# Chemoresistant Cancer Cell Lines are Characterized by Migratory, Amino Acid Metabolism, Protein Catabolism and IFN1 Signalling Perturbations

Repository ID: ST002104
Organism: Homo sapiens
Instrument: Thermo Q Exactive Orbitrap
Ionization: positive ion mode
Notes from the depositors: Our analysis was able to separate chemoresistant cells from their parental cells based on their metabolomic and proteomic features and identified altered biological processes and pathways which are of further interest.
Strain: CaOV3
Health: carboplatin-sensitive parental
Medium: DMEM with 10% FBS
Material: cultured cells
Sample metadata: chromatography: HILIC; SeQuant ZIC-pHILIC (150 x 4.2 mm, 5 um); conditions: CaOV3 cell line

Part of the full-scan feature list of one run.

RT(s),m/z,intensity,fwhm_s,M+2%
235,340.2596,1.2e7,19,-
237,172.0969,8.1e6,11,-
238,372.3108,9.7e7,27,3
239,557.4573,1.7e7,29,-
239,370.2950,1.3e7,23,-
240,558.4541,7.0e7,30,7
247,309.1268,3.1e7,33,-
248,344.2795,1.3e7,23,-
261,453.3440,4.8e7,19,5
261,470.3703,1.9e7,17,-
261,185.1538,1.1e7,33,-
261,220.1908,1.0e7,26,-
261,502.7119,7.8e6,32,92
262,300.2018,1.0e7,7,-
262,430.3339,7.5e6,23,-
263,413.7785,1.8e7,43,64
263,585.4889,1.0e7,33,-
264,586.4857,4.5e7,32,9
264,411.7801,1.1e7,36,-
265,234.2065,8.6e6,7,-
266,240.1231,4.2e7,5,-
266,352.1324,2.8e7,5,-
266,244.2013,2.2e7,5,-
266,256.1755,2.2e7,4,-
266,239.1491,1.7e7,5,-
266,274.1075,1.6e7,4,-
266,281.0954,9.1e6,5,-
266,202.0865,8.9e6,4,-
266,466.2008,7.8e6,5,-
267,204.1232,2.9e7,4,-
267,515.1701,2.7e7,4,6
267,226.1074,2.0e7,5,-
267,599.4018,1.8e7,4,-
267,528.1796,1.3e7,4,-
267,243.1340,1.3e7,4,-
267,236.1857,1.2e7,4,-
267,252.1441,1.2e7,4,-
267,238.1075,1.0e7,4,-
267,446.3285,8.8e6,4,-
267,217.1071,8.2e6,5,-
267,374.1712,7.7e6,5,-
267,425.1378,3.9e7,5,6
267,195.1228,7.7e6,5,-
268,227.1755,1.0e8,9,9
268,194.0813,5.2e7,9,-
269,746.6126,1.2e7,85,-
269,267.1453,7.9e6,20,-
270,283.1223,8.2e6,10,-
272,456.1260,2.1e8,11,10
279,481.2118,1.2e7,13,-
280,192.0690,2.4e7,12,5
283,373.2332,9.3e7,20,3
287,180.0657,8.2e6,15,-
296,246.1700,1.4e8,15,1
306,352.1325,1.4e7,50,-
306,180.1020,1.4e7,50,-
306,335.1060,3.6e7,52,-
311,212.0952,6.4e7,75,-
311,115.0949,9.3e6,45,-
314,114.0915,1.3e8,44,-
314,160.0758,3.9e7,45,-
320,194.0813,2.9e7,30,-
326,353.1164,5.8e7,55,-
327,237.9112,2.0e7,115,-
327,180.0657,8.4e6,40,-
327,118.0864,7.8e6,98,-
332,235.9130,8.8e7,117,-
332,103.9555,1.6e7,105,-
333,144.9823,3.5e8,104,45
333,233.9149,1.0e8,116,-
333,105.9537,7.9e6,91,-
338,326.8438,2.6e7,139,-
339,387.3104,2.2e7,103,-
341,322.8474,4.5e7,139,-
341,354.1195,1.0e7,54,-
348,124.0588,1.4e7,61,-
352,123.0554,2.0e8,63,-
352,324.8456,5.8e7,141,-
357,415.7766,1.8e7,127,-
364,411.7801,1.5e7,123,-
377,413.7784,2.6e7,123,-
379,185.1538,9.0e6,69,-
413,502.7115,1.2e7,82,-
416,504.7096,1.0e7,92,-
416,430.3338,7.9e6,18,-
420,309.1267,1.1e7,92,-
424,453.3437,3.3e8,14,4
424,679.5110,1.9e8,14,10
424,470.3704,1.1e8,14,5
424,696.5377,4.8e7,11,9
425,340.2595,7.3e7,28,-
425,453.8453,1.2e7,11,-
426,227.1754,5.2e8,6,2
426,244.2015,8.8e6,7,-
426,218.2116,8.3e6,11,-
427,352.1326,3.8e7,5,-
427,267.1453,1.8e7,5,-
427,240.1231,1.6e7,5,-
427,204.1232,1.4e7,5,-
427,281.0955,9.7e6,5,-
